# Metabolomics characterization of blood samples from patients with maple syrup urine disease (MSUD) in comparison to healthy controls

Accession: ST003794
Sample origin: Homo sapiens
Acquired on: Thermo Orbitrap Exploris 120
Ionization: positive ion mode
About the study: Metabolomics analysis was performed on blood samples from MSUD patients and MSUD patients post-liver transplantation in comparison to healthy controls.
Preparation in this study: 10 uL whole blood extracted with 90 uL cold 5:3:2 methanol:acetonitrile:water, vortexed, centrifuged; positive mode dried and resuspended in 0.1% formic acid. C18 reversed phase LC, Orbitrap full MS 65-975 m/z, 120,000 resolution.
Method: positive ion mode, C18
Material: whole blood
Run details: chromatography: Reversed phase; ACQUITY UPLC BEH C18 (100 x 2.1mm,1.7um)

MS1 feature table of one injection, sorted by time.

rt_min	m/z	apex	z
4.11	495.0884	1.5e6	-
4.11	594.5065	1.3e6	-
4.11	227.6766	8.9e5	-
4.11	778.1345	8.2e5	-
4.11	103.1120	7.9e6	-
4.11	84.0117	2.3e6	-
4.11	538.3074	1.5e6	-
4.12	88.0761	7.0e6	-
4.12	593.9051	3.1e6	-
4.12	593.7045	2.8e6	-
4.12	84.0669	2.3e6	-
4.12	494.9214	1.1e6	2
4.13	74.0328	3.6e6	-
4.13	92.0431	9.1e5	-
4.13	89.5071	8.0e5	-
4.14	84.0663	2.1e6	-
4.14	170.0627	1.5e6	-
4.15	84.0961	2.1e6	-
4.16	102.0341	1.9e6	-
4.17	88.0761	6.0e6	-
4.17	742.8828	8.6e5	-
4.18	118.0350	1.7e6	-
4.18	102.0916	1.2e7	-
4.18	114.0734	8.9e6	-
4.19	741.8791	1.4e6	-
4.19	325.2211	1.1e6	-
4.19	107.0010	1.0e6	-
4.19	504.0499	8.4e5	-
4.20	572.8128	2.5e6	2
4.20	389.5338	1.2e6	3
4.21	103.1120	8.0e6	-
4.22	323.2164	9.4e5	-
4.22	360.2119	2.4e6	1
4.23	100.0246	1.5e7	-
4.24	88.1125	6.8e6	-
4.25	679.0662	1.1e6	-
4.26	83.0860	5.6e6	-
4.26	74.0327	3.7e6	-
4.27	379.2477	1.2e6	-
4.27	370.7342	8.2e5	-
4.28	81.0703	3.3e6	-
4.28	621.5688	9.0e5	-
4.29	83.0859	5.3e6	-
4.29	85.1015	2.2e6	-
4.30	103.1120	8.6e6	-
4.30	828.0888	1.6e6	-
4.30	710.3624	8.3e5	-
4.30	186.1121	7.8e5	-
4.31	792.4101	1.4e6	-
4.31	828.4212	9.9e5	-
4.32	84.0949	2.0e6	-
4.32	170.0627	1.9e6	-
4.32	94.0651	1.0e6	-
4.34	82.0142	1.3e7	1
4.34	709.9341	1.4e6	-
4.35	621.4435	9.9e5	-
4.35	154.5762	9.8e5	-
4.36	204.1222	1.6e6	-
4.36	304.2110	1.5e6	-
4.36	401.2610	1.1e6	-
4.36	151.0279	8.4e5	-
4.36	102.0916	1.4e7	-
4.37	82.0142	1.3e7	-
4.37	125.0379	4.2e6	-
4.37	74.0328	3.7e6	-
4.37	828.4223	1.8e6	-
4.37	791.9089	1.2e6	-
4.37	592.9311	1.1e6	-
4.38	100.0246	1.4e7	-
4.40	790.4078	9.3e5	-
4.40	594.4338	9.3e5	-
4.40	646.6248	8.3e5	-
4.41	111.1170	2.3e6	-
4.41	172.0698	1.5e6	-
4.41	276.1258	1.2e6	-
4.41	621.1914	8.0e5	-
4.43	950.4905	7.7e5	-
4.44	104.0625	1.3e6	-
4.44	423.2737	1.0e6	-
4.45	83.0859	5.5e6	-
4.45	360.2118	1.4e6	-
4.45	710.2196	1.3e6	-
4.45	82.5511	8.0e5	-
4.46	828.2565	1.8e6	-
4.46	256.2628	1.2e6	-
4.46	679.3513	9.9e5	-
4.46	224.0736	8.6e5	-
4.47	621.3172	1.1e6	-
4.47	993.7036	8.1e5	-
4.47	102.0916	1.2e7	-
4.47	745.7122	1.4e6	3
4.47	790.5750	1.2e6	-
4.47	792.2431	1.1e6	-
4.47	677.6362	1.0e6	-
4.47	594.4328	7.9e5	-
4.48	827.9224	1.5e6	-
4.48	792.0761	1.5e6	-
4.49	83.5363	1.6e7	-
4.50	770.9001	1.1e6	-
4.50	100.0246	1.5e7	-
